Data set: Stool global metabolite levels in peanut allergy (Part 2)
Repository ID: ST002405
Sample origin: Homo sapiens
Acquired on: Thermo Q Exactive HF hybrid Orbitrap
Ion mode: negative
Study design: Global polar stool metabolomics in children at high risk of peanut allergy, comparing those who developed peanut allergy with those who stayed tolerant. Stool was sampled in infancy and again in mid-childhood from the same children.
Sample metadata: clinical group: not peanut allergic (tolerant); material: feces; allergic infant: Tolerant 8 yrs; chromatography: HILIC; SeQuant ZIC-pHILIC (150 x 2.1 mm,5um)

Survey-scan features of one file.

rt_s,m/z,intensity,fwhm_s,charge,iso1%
469,121.0286,1.9e5,11,-,-
469,93.0334,1.9e5,31,-,-
469,171.1385,1.3e5,89,-,-
469,145.0499,1.0e5,29,-,-
469,199.0723,1.0e5,11,-,-
469,238.0717,9.1e4,13,-,-
469,270.0983,8.3e4,13,-,-
469,322.1143,8.3e4,14,-,-
469,164.0472,7.5e4,16,-,-
469,218.1029,6.8e4,19,-,-
469,257.0777,6.6e4,5,-,-
469,242.6246,6.5e4,9,-,-
469,102.0552,5.6e4,13,-,-
469,265.0930,5.6e4,10,-,-
469,376.1541,5.4e4,25,-,-
469,228.0274,5.3e4,12,-,-
469,196.0611,4.3e4,16,-,-
470,409.1253,2.4e5,13,-,-
470,175.0242,2.3e5,13,-,-
470,266.0894,1.9e5,19,-,-
470,191.0014,1.7e5,15,-,-
470,226.0179,1.7e5,15,-,-
470,287.1038,1.3e5,16,-,-
470,101.0233,1.1e5,8,-,-
470,283.0933,1.1e5,7,-,-
470,329.1030,1.0e5,16,-,-
470,194.0414,9.5e4,10,-,-
470,143.0707,9.4e4,33,-,-
470,135.0303,9.4e4,8,-,-
470,290.1356,9.3e4,11,-,-
470,292.1402,9.1e4,15,-,-
470,209.0926,7.5e4,17,-,-
470,363.1407,7.2e4,21,-,-
470,157.0612,6.7e4,18,-,-
470,103.9980,6.6e4,18,-,-
470,158.0816,6.6e4,18,-,-
470,486.2567,6.5e4,10,-,-
470,400.1472,6.4e4,7,-,-
470,510.1823,6.4e4,11,-,-
470,214.0714,5.9e4,21,-,-
470,77.9471,5.3e4,14,-,-
470,121.7938,4.1e4,11,-,-
470,70.7002,4.0e4,15,-,-
472,226.0352,1.3e5,16,-,-
472,405.3001,1.2e5,11,-,-
472,199.0973,9.4e4,7,-,-
472,413.1370,7.7e4,13,-,-
472,260.1251,7.5e4,14,-,-
472,201.4453,7.2e4,7,-,-
474,427.1330,2.8e5,15,1,11
474,307.1033,1.7e5,86,-,-
474,156.0659,1.7e5,13,-,-
474,202.0416,1.3e5,13,-,-
474,202.1767,1.0e5,11,-,-
474,153.0324,8.7e4,18,-,-
474,202.7011,7.6e4,11,-,-
474,130.0501,7.3e4,13,-,-
474,103.0389,7.0e4,8,-,-
474,389.0912,6.9e4,18,-,-
474,202.0278,5.3e4,11,-,-
476,151.9962,1.9e5,18,-,-
476,203.0218,1.7e5,11,-,-
476,116.0707,1.2e5,15,-,-
476,364.1247,1.1e5,8,-,-
476,277.0928,1.0e5,38,-,-
476,189.0875,9.9e4,15,-,-
476,231.1236,8.6e4,7,-,-
476,184.0610,8.4e4,13,-,-
476,84.0441,8.4e4,10,-,-
476,182.0486,8.4e4,15,-,-
476,526.1771,8.3e4,7,-,-
476,135.0443,7.9e4,30,-,-
476,385.1283,6.1e4,13,-,-
477,268.0436,1.6e5,16,-,-
477,220.1783,1.6e5,44,-,-
477,286.0545,1.6e5,16,-,-
477,190.0718,1.2e5,16,-,-
477,197.0119,1.1e5,8,-,-
477,215.1035,1.0e5,21,-,-
477,228.0680,1.0e5,8,-,-
477,123.9011,8.3e4,11,-,-
477,114.0551,7.4e4,16,-,-
477,80.9640,7.2e4,13,-,-
477,422.1930,7.1e4,24,-,-
477,472.2408,6.2e4,8,-,-
477,205.0343,4.8e4,19,-,-
478,244.0495,1.9e5,15,-,-
478,152.0644,1.8e5,12,-,-
478,151.9973,1.7e5,13,-,-
478,140.9855,1.6e5,10,-,-
478,121.0285,1.4e5,10,-,-
478,366.1403,1.4e5,15,-,-
478,128.0338,1.2e5,11,-,-
478,136.0395,1.1e5,12,-,-
478,162.0481,9.1e4,15,-,-
478,164.5792,8.3e4,14,-,-
478,364.0683,8.2e4,13,-,-
480,389.1245,2.0e5,16,1,22
480,201.3916,1.7e5,18,-,-
480,147.0291,1.6e5,16,-,-
